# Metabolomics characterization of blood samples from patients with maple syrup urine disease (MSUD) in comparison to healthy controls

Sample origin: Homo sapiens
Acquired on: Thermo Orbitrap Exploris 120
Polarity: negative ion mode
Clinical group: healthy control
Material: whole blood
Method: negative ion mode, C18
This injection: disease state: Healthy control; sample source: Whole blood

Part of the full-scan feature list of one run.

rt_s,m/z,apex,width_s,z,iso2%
2,116.9285,2.6e6,5,1,-
3,126.9647,8.8e5,4,-,-
3,234.9758,4.5e6,2,-,-
6,145.9630,2.9e6,1,-,-
6,221.9580,9.3e5,11,-,-
9,145.9630,2.8e6,4,-,-
10,234.9758,4.4e6,8,-,-
11,145.9630,2.8e6,2,-,-
13,202.0788,2.2e6,21,-,-
13,221.9580,8.5e5,1,-,-
13,116.9285,2.7e6,4,-,-
13,234.9758,4.6e6,1,-,-
15,221.9580,8.5e5,2,-,-
16,234.9758,4.4e6,1,-,-
16,221.9580,8.5e5,1,-,-
16,145.9630,2.8e6,6,-,-
17,116.9285,2.8e6,2,-,-
19,116.9285,2.8e6,2,-,-
19,221.9580,9.0e5,3,-,-
20,116.9286,2.5e6,2,-,-
21,177.9682,1.1e6,18,-,-
22,234.9758,4.5e6,6,-,-
22,221.9580,8.9e5,3,-,-
24,216.8538,2.5e6,1,-,-
25,364.8771,2.6e7,1,1,2
25,346.8666,2.9e6,1,1,-
25,116.9285,2.8e6,3,-,-
25,362.8828,1.2e6,1,-,-
25,126.9647,1.0e6,31,-,-
25,329.0305,5.0e6,2,1,-
25,158.9391,3.3e6,1,1,3
25,145.9630,3.1e6,5,-,-
25,348.0008,1.5e7,3,1,1
25,166.9751,7.7e6,2,1,3
25,530.9114,7.1e6,2,1,5
25,391.0087,2.7e6,2,1,-
25,173.0091,1.9e6,1,-,-
25,613.9602,1.8e6,2,1,12
25,612.9625,1.0e6,2,-,-
26,264.9519,1.1e8,2,1,2
26,604.9483,1.7e6,2,1,10
26,191.0197,9.3e7,2,1,1
26,338.9887,1.9e7,2,1,2
26,557.0427,8.1e6,2,1,5
26,347.0030,6.6e6,4,-,-
26,111.0088,4.5e6,2,1,-
26,348.9984,2.7e6,3,1,15
26,459.0660,1.4e6,2,1,-
26,80.9168,9.7e5,4,-,-
26,308.9783,8.8e5,2,-,-
26,291.0833,1.7e8,2,1,1
26,202.0788,3.7e6,105,-,-
26,477.0765,2.6e6,2,1,-
26,640.0917,2.0e6,2,1,9
26,631.0795,1.9e6,2,1,7
26,284.9110,1.7e6,2,-,-
26,583.1742,1.4e6,2,1,-
26,292.0811,1.2e6,2,-,-
27,133.0142,2.2e7,1,-,-
27,389.0508,8.9e6,2,1,4
27,184.9857,5.0e6,2,1,2
27,362.9194,1.7e6,2,-,-
27,639.0939,1.2e6,2,-,-
27,266.9004,1.0e6,2,-,-
27,96.9601,6.6e6,2,-,-
27,282.9531,2.0e6,2,-,-
27,194.9274,1.4e6,1,-,-
27,115.0037,1.3e6,2,-,-
27,96.9696,1.6e7,1,-,-
27,78.9590,2.4e6,2,-,-
27,147.0299,1.9e6,2,1,-
27,389.0601,1.6e6,2,1,-
28,134.8946,5.0e7,1,-,-
28,136.8916,1.2e7,1,-,-
28,135.8948,4.1e6,1,-,-
28,173.0092,3.9e6,3,-,-
28,153.8686,3.4e6,1,-,-
28,155.8656,2.2e6,1,-,-
28,254.9817,1.7e6,2,1,-
28,259.0225,1.6e6,2,1,-
28,176.9359,1.6e6,1,-,-
28,194.9465,1.6e6,1,-,-
28,261.0381,8.3e5,2,-,-
28,146.0459,8.7e6,1,1,-
28,170.8333,8.2e6,1,-,-
28,168.9908,6.4e6,2,1,-
28,168.8363,5.4e6,1,-,-
28,261.0729,4.5e6,2,1,-
28,172.8301,3.9e6,1,-,-
28,268.9161,3.5e6,2,-,-
28,129.0193,2.5e6,2,-,-
28,196.8949,2.5e6,1,-,-
28,229.0119,2.3e6,1,-,-
28,174.8291,1.7e6,1,-,-
28,115.0037,1.6e6,1,-,-
28,112.0404,1.5e6,1,-,-
28,174.0408,1.5e6,1,-,-
28,134.0176,1.3e6,2,-,-
28,145.0143,1.2e6,1,-,-
28,286.9341,1.2e6,1,-,-
28,160.0251,1.0e6,2,-,-
28,267.0722,1.0e6,1,-,-
28,352.9968,9.6e5,2,-,-
28,174.8272,8.9e5,1,-,-
28,190.0180,8.8e5,1,-,-
28,96.9696,2.6e7,1,-,-
28,94.9250,1.1e7,1,-,-
28,132.0303,1.0e7,1,1,-
28,165.0405,7.3e6,1,-,-
28,132.9464,6.1e6,2,-,-
28,179.0561,3.6e6,1,-,-
28,127.0013,3.6e6,1,-,-
28,215.0674,3.6e6,1,1,-
28,154.9283,2.5e6,1,-,-
28,313.0655,2.3e6,1,-,-
28,191.0561,2.1e6,1,-,-
28,196.0544,1.7e6,1,-,-
28,105.0193,1.1e6,1,-,-
28,204.0045,1.1e6,1,-,-
28,78.9189,1.0e6,18,-,-
28,172.8321,8.6e5,1,-,-
28,141.0169,2.4e7,1,-,-
28,94.9250,2.2e7,1,-,-
28,284.7750,3.4e6,1,-,-
28,286.7721,2.6e6,1,-,-
28,150.8866,1.4e6,1,-,-
28,152.8837,1.4e6,1,-,-
29,108.9020,1.1e7,1,-,-
29,110.8990,7.4e6,1,-,-
29,96.9221,4.2e6,1,-,-
29,112.8961,1.3e6,1,-,-
29,329.0305,9.9e6,1,1,-
29,102.9568,5.5e6,2,-,-
29,351.0124,5.4e6,1,-,-
29,104.9539,1.9e6,1,-,-
29,424.9443,1.4e6,1,-,-
29,118.9308,1.4e6,1,-,-
29,370.8851,1.3e6,1,-,-
29,354.9111,1.3e6,1,-,-
29,104.0353,1.2e6,1,-,-
29,80.9168,1.2e6,5,-,-
29,356.9084,1.1e6,1,-,-
29,272.9081,1.1e6,1,-,-
29,372.8823,8.9e5,1,-,-
29,274.9053,8.8e5,1,-,-
29,440.9185,8.7e5,1,-,-
29,116.9725,2.1e7,2,1,39
29,305.0232,1.7e7,1,1,-
29,387.0262,1.1e7,1,1,-
29,291.0075,5.2e6,1,1,-
29,485.0034,4.5e6,1,-,-
29,366.9864,3.9e6,1,1,-
29,373.0105,3.7e6,1,-,-
29,469.0294,3.6e6,1,-,-
29,280.9787,3.0e6,1,-,-
29,164.0115,2.9e6,1,-,-
29,448.9882,2.9e6,1,1,15
29,378.9557,2.8e6,1,-,-
29,296.9526,2.6e6,1,-,-
29,394.9296,2.5e6,1,-,-
29,124.0074,2.3e6,1,-,-
29,567.0065,1.7e6,1,-,-
29,312.9266,1.7e6,1,-,-
29,470.9878,1.6e6,1,-,-
29,362.9817,1.4e6,1,-,-
29,464.9636,1.3e6,1,-,-
29,198.9755,1.2e6,1,-,-
29,455.0139,1.2e6,1,-,-
29,492.9069,1.2e6,1,-,-
29,460.9589,1.1e6,1,-,-
29,380.9529,1.1e6,1,-,-
29,396.9270,1.1e6,1,-,-
29,282.9370,1.1e6,1,-,-
29,380.9140,1.0e6,1,-,-
29,298.9498,9.5e5,1,-,-
29,364.9401,9.1e5,1,-,-
29,214.9495,9.0e5,2,-,-
29,276.9918,8.5e5,1,-,-
30,171.0275,2.4e7,1,1,-
30,127.0013,2.2e7,2,1,1
30,156.9909,2.2e7,1,1,8
30,223.0200,1.0e7,2,1,-
30,320.9971,9.0e6,1,1,7
30,403.0002,8.3e6,1,1,-
30,335.0345,6.4e6,1,1,10
30,418.9742,4.9e6,1,-,-
30,336.9711,4.1e6,1,1,14
30,142.0203,3.9e6,2,1,-
30,433.0117,3.8e6,1,1,17
30,238.9940,3.6e6,1,1,7
30,388.9845,3.2e6,1,-,-
30,306.9815,3.0e6,1,-,-
30,209.0043,2.8e6,2,-,-
30,500.9773,2.7e6,1,-,-
30,417.0373,2.6e6,1,-,-
30,146.9830,2.4e6,1,-,-
30,404.9585,2.4e6,1,-,-
30,253.0306,2.3e6,1,-,-
30,112.9856,2.3e6,2,-,-
30,170.0435,2.1e6,1,-,-
30,515.0149,2.0e6,1,-,-
30,434.9481,1.8e6,1,-,-
30,88.0404,1.7e6,1,-,-
30,530.9903,1.7e6,1,-,-
30,516.9514,1.6e6,1,-,-
30,322.9555,1.5e6,1,-,-
30,476.9328,1.4e6,1,-,-
30,598.9543,1.2e6,1,-,-
30,612.9928,1.1e6,1,-,-
30,418.9959,1.1e6,1,-,-
30,546.9655,1.1e6,1,-,-
30,352.9449,9.9e5,1,-,-
30,410.9036,9.8e5,1,-,-
30,224.9783,9.7e5,2,-,-
30,420.9324,9.7e5,1,-,-
30,574.9099,9.3e5,1,-,-
30,502.9356,8.9e5,1,-,-
30,213.0493,8.3e5,1,-,-
30,89.0244,5.1e7,1,1,1
30,313.0529,1.2e7,2,1,12
30,201.0380,9.8e6,1,1,-
30,142.9752,5.7e6,3,-,-
30,351.0083,5.2e6,1,1,21
30,145.0618,5.0e6,1,1,-
30,157.0118,4.6e6,1,-,-
30,179.0560,4.3e6,1,-,-
30,187.0014,3.4e6,1,-,-
30,227.0650,3.0e6,1,-,-
30,217.0120,2.4e6,1,-,-
30,200.0540,2.2e6,1,-,-
30,283.0287,1.1e6,2,-,-
30,230.0646,1.0e6,1,-,-
30,408.9684,9.1e5,2,-,-
30,257.0756,8.7e5,1,-,-
30,162.9570,8.6e5,1,-,-
30,203.0205,8.3e5,1,-,-
30,89.0244,5.3e7,1,1,1
30,305.0688,6.1e6,1,2,-
30,145.0619,3.6e6,1,1,-
30,649.1008,1.8e6,1,1,-
30,693.0647,1.1e6,1,-,-
30,316.0597,1.0e6,1,-,-
30,179.0561,2.5e7,1,1,1
30,269.0878,2.4e7,2,1,1
30,119.0350,4.6e6,1,1,-
30,71.0138,4.3e6,2,-,-
30,113.0244,3.8e6,1,1,-
30,161.0456,3.6e6,1,1,-
30,239.0773,3.4e6,1,1,-
30,101.0244,3.2e6,1,-,-
30,611.1449,2.9e6,1,1,-
30,225.0616,2.8e6,1,-,-
30,633.1269,1.6e6,1,1,-
30,671.0829,1.5e6,1,1,-
30,298.1144,1.1e6,1,-,-
30,149.0456,1.0e6,2,-,-
30,131.0350,9.8e5,1,-,-
31,343.9948,5.0e6,1,1,-
31,181.0718,1.2e6,1,-,-
31,174.0884,1.0e6,1,-,-
31,89.0244,2.6e7,1,-,-
31,143.0350,1.5e6,2,-,-
31,87.0087,4.9e6,1,-,-
31,267.0722,2.6e6,1,-,-
31,308.0988,2.1e6,1,-,-
31,310.1145,1.1e6,1,-,-
32,347.0397,2.5e7,1,1,1
32,154.0622,7.5e6,1,1,-
32,128.0353,5.2e6,1,-,-
32,369.0218,3.4e6,1,-,-
32,384.9958,3.2e6,1,-,-
32,527.9707,1.0e6,2,1,-
32,404.9986,9.8e5,1,-,-
32,306.0765,7.5e7,1,1,5
32,167.0210,3.7e7,1,1,-
32,328.0586,1.1e7,1,1,4
32,344.0324,9.1e6,1,1,8
32,88.0404,3.7e6,1,-,-
32,377.0857,3.1e6,1,1,31
32,505.9886,3.0e6,2,1,-
32,130.0622,2.8e6,1,-,-
32,158.9391,2.1e6,1,-,-
32,290.0883,1.6e6,1,1,-
32,212.0653,1.4e6,1,-,-
32,189.0405,9.2e5,1,-,-
32,366.0143,9.0e5,1,-,-
32,199.0379,1.6e7,1,1,32
32,426.0223,9.8e6,1,1,-
32,201.0255,7.0e6,1,1,16
32,256.0594,5.3e6,2,1,35
32,346.0558,3.6e6,1,1,-
32,114.0561,3.6e6,1,1,-
32,263.4753,2.8e6,1,2,-
32,223.0823,2.4e6,1,1,-
32,187.0099,2.1e6,1,1,13
32,401.9911,1.6e6,1,-,-
32,448.0042,1.5e6,1,-,-
32,463.9781,1.4e6,1,-,-
32,275.0540,1.3e6,2,-,-
32,539.1387,1.3e6,1,-,-
32,558.0647,1.1e6,1,-,-
32,418.1123,1.0e6,1,-,-
32,116.9285,9.9e5,8,-,-
32,587.9793,9.9e5,1,1,-
32,386.0172,9.6e5,1,-,-
32,130.0510,8.6e5,1,-,-
32,226.9964,8.5e5,1,-,-
32,202.0263,8.4e5,1,-,-
32,563.1830,8.4e5,1,-,-
32,258.0750,8.3e5,1,-,-
33,225.0629,4.1e6,1,1,-
33,283.0287,1.2e6,1,-,-
33,197.0316,9.3e5,1,-,-
33,243.0622,9.3e5,2,-,-
33,176.9810,8.2e5,1,-,-
33,253.0929,1.5e6,2,-,-
33,112.0516,1.1e6,2,-,-
33,283.1035,1.7e6,2,-,-
33,310.1145,1.2e6,3,1,-
33,179.0561,6.4e6,5,1,-
33,142.9752,3.9e6,7,-,-
33,116.0717,3.6e6,2,1,-
33,135.0312,3.2e6,2,1,8
33,180.0666,2.2e6,2,1,-
33,296.1352,1.9e6,2,1,-
33,197.0680,1.4e6,2,1,-
33,198.0748,1.1e6,2,-,-
34,366.9862,9.8e5,4,1,37
34,286.9340,9.2e5,4,-,-
34,264.9520,2.3e6,5,-,-
34,100.9336,1.8e6,5,-,-
34,110.8990,1.3e6,4,-,-
34,336.9711,9.5e5,6,-,-
34,146.9831,8.4e5,5,-,-
34,141.0169,5.0e7,3,-,-
34,89.0244,2.9e7,1,1,-
34,269.0878,2.3e7,5,1,2
34,156.9909,1.6e7,2,-,-
34,116.9725,6.9e6,6,1,31
34,92.9280,4.8e6,4,-,-
34,94.9250,3.5e6,4,-,-
34,223.0200,3.2e6,6,1,-
34,320.9971,2.1e6,5,1,-
34,132.9464,2.0e6,5,-,-
34,201.0380,2.0e6,4,1,-
34,96.9696,1.8e6,5,-,-
34,102.9568,1.6e6,5,-,-
34,171.0275,1.5e6,5,-,-
34,130.9442,1.4e6,6,-,-
34,277.0737,9.6e5,6,-,-
34,351.0125,9.5e5,4,-,-
34,302.9079,9.4e5,4,-,-
34,403.0002,8.6e5,5,1,-
35,215.0328,3.1e7,9,1,33
35,305.0232,2.1e6,5,-,-
35,108.9020,1.9e6,4,-,-
35,195.0510,1.8e6,4,-,-
36,89.0244,2.7e7,5,-,-
36,127.0013,1.1e7,1,-,-
36,141.0169,4.4e7,3,-,-
36,348.0009,2.2e6,8,-,-
36,130.0874,2.5e6,5,-,-
37,118.9695,1.3e6,2,-,-
37,80.9168,1.0e6,8,-,-
38,94.9251,1.6e6,2,-,-
38,108.9020,9.2e5,2,-,-
38,141.0169,3.3e7,2,-,-
38,89.0244,1.2e7,1,-,-
39,367.1054,1.3e6,5,1,-
39,116.0717,1.1e6,2,1,-
40,234.9758,3.4e6,2,1,-
40,134.8947,2.5e6,2,-,-
40,180.0666,1.3e6,2,-,-
40,116.9285,2.2e6,1,-,-
40,80.9168,8.3e5,7,-,-
41,130.0874,2.9e6,2,1,1
41,116.9285,3.8e6,2,-,-
41,160.9355,1.7e6,10,-,-
42,116.9285,4.0e6,5,-,-
43,145.9630,2.9e6,3,-,-
44,235.9736,6.1e6,6,-,-
44,234.9758,4.5e6,5,1,-
45,145.9630,2.7e6,2,-,-
47,235.9736,6.1e6,7,-,-
47,234.9758,4.6e6,2,-,-
47,234.9758,4.5e6,3,1,-
49,145.9630,2.8e6,2,-,-
51,177.9682,1.0e6,12,-,-
51,234.9758,4.4e6,2,-,-
51,160.9355,1.0e6,2,-,-
51,126.9647,8.9e5,15,-,-
53,160.9355,9.4e5,11,-,-
54,234.9758,4.6e6,3,-,-
54,145.9630,2.8e6,3,-,-
54,221.9580,8.3e5,5,-,-
55,221.9580,8.6e5,5,-,-
56,145.9630,2.7e6,2,-,-
56,235.9736,6.6e6,6,-,-
56,234.9758,4.7e6,5,-,-
56,116.9285,3.1e6,6,-,-
